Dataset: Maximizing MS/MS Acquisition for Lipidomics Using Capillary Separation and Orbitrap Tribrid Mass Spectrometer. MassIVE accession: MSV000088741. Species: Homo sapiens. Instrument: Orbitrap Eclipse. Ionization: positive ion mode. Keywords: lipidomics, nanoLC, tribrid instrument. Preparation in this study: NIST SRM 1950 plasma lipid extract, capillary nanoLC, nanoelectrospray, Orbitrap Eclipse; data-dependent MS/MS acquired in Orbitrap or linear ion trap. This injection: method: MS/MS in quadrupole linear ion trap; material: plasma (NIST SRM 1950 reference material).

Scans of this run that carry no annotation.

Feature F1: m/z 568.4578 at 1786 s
(86.121;6)|(104.004;12)|(123.066;8)|(184.133;18)|(284.280;7)|(311.269;7)|(368.318;100)|(515.429;7)|(550.206;8)|(550.598;24)

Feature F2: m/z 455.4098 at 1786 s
(71.038;38)|(81.046;16)|(82.987;27)|(111.042;17)|(125.024;16)|(149.149;22)|(231.151;100)|(342.971;18)|(399.068;16)|(437.272;29)

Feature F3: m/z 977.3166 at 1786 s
(314.256;24)|(315.120;11)|(437.451;4)|(623.260;4)|(763.595;4)|(961.339;100)|(962.012;8)

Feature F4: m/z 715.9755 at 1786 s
(356.800;42)|(384.684;97)|(426.771;100)|(441.785;38)|(468.777;57)|(483.842;58)|(510.886;97)|(514.970;43)|(578.938;43)|(605.960;57)

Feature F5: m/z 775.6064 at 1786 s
(86.056;6)|(147.035;9)|(184.099;100)|(185.051;30)|(186.031;18)|(385.318;3)|(572.552;6)|(593.747;3)|(594.634;10)|(718.561;7)

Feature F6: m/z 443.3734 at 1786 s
(73.053;10)|(91.093;10)|(148.998;23)|(166.907;24)|(221.063;70)|(239.052;100)|(281.131;6)|(284.843;8)|(299.041;18)|(355.116;11)

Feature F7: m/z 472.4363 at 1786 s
(56.960;46)|(88.072;53)|(167.060;31)|(231.272;100)|(301.038;27)|(322.256;30)|(356.915;39)|(378.844;46)|(405.866;27)|(455.171;38)

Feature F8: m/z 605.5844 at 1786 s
(69.032;3)|(81.074;5)|(83.010;4)|(95.079;6)|(109.102;5)|(225.274;6)|(299.297;94)|(345.949;5)|(346.366;100)|(570.591;82)

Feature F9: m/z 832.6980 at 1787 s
(86.123;12)|(146.931;12)|(184.082;100)|(185.061;7)|(627.596;6)|(649.559;70)|(773.523;23)

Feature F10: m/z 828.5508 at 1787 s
(86.046;4)|(184.065;100)|(185.009;10)|(186.075;9)|(645.519;24)|(769.547;8)

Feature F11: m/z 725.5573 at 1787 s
(86.106;10)|(147.057;9)|(183.996;4)|(267.193;3)|(362.180;5)|(364.261;4)|(542.531;100)|(666.557;75)

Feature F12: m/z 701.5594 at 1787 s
(184.066;100)|(185.058;19)|(339.302;11)|(578.614;4)

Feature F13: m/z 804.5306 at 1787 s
(86.033;12)|(146.934;16)|(184.133;69)|(185.176;11)|(186.007;9)|(495.252;9)|(551.458;9)|(599.477;11)|(621.591;100)|(745.530;35)

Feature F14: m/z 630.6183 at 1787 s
(252.256;10)|(264.279;100)|(282.246;18)|(612.619;8)

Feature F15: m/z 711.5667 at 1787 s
(85.017;7)|(95.131;8)|(183.914;7)|(453.518;8)|(529.401;5)|(537.373;7)|(565.533;7)|(566.431;10)|(570.703;5)|(571.640;100)

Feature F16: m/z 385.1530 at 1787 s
(91.108;18)|(148.971;28)|(167.012;30)|(221.062;31)|(223.163;32)|(225.018;63)|(227.033;100)|(239.145;21)|(241.019;42)|(301.034;26)

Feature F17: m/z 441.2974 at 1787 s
(99.077;100)|(109.051;12)|(127.083;10)|(153.003;9)|(159.075;16)|(181.199;9)|(352.057;41)|(381.168;12)|(385.083;14)|(441.300;78)

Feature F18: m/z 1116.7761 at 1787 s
(252.220;9)|(264.259;100)|(282.322;11)|(600.699;3)|(612.657;10)|(614.674;8)|(630.667;13)

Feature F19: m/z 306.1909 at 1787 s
(54.902;8)|(57.032;8)|(73.073;11)|(89.051;6)|(98.999;100)|(101.062;6)|(113.044;8)|(227.176;9)|(243.293;5)|(288.885;7)

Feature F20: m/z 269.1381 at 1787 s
(54.957;47)|(57.008;44)|(71.070;34)|(85.109;18)|(95.061;21)|(99.018;100)|(100.036;49)|(158.037;36)|(200.191;13)|(228.141;14)

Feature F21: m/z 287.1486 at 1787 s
(54.992;19)|(56.905;18)|(69.043;58)|(72.935;20)|(81.058;20)|(99.019;100)|(111.105;54)|(116.989;20)|(123.094;21)|(125.136;17)

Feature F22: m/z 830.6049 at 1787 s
(86.092;6)|(184.045;100)|(185.060;11)|(647.598;12)|(771.505;4)

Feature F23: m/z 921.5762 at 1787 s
(104.115;12)|(146.962;4)|(184.104;5)|(206.141;8)|(305.992;100)|(598.692;4)|(622.595;3)|(744.570;7)|(819.826;3)

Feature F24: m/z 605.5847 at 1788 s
(71.005;5)|(81.046;4)|(95.063;7)|(111.140;4)|(264.226;4)|(299.341;54)|(300.289;58)|(346.370;54)|(347.376;68)|(571.612;100)

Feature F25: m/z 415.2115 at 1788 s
(70.985;5)|(72.984;6)|(84.961;5)|(91.082;7)|(111.017;5)|(119.115;100)|(120.108;62)|(129.013;9)|(216.155;6)|(345.783;6)

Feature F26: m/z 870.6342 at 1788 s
(81.002;7)|(86.115;18)|(117.066;5)|(147.008;27)|(184.033;36)|(222.939;10)|(553.158;5)|(687.608;46)|(763.775;7)|(811.638;100)

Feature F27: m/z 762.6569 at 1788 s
(86.106;4)|(184.050;100)|(185.091;21)|(186.129;9)|(638.647;30)

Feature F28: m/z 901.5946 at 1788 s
(86.030;8)|(184.117;100)|(185.013;11)|(619.389;47)|(672.558;8)|(718.602;4)|(842.644;8)|(855.656;6)

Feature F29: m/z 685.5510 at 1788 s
(95.118;5)|(148.987;4)|(184.112;11)|(356.170;6)|(358.964;6)|(359.993;11)|(411.389;4)|(429.089;4)|(430.017;4)|(570.545;100)

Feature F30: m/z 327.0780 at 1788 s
(57.037;9)|(73.100;16)|(91.079;6)|(98.982;18)|(221.043;59)|(225.160;35)|(226.817;5)|(232.990;6)|(234.155;8)|(239.119;100)
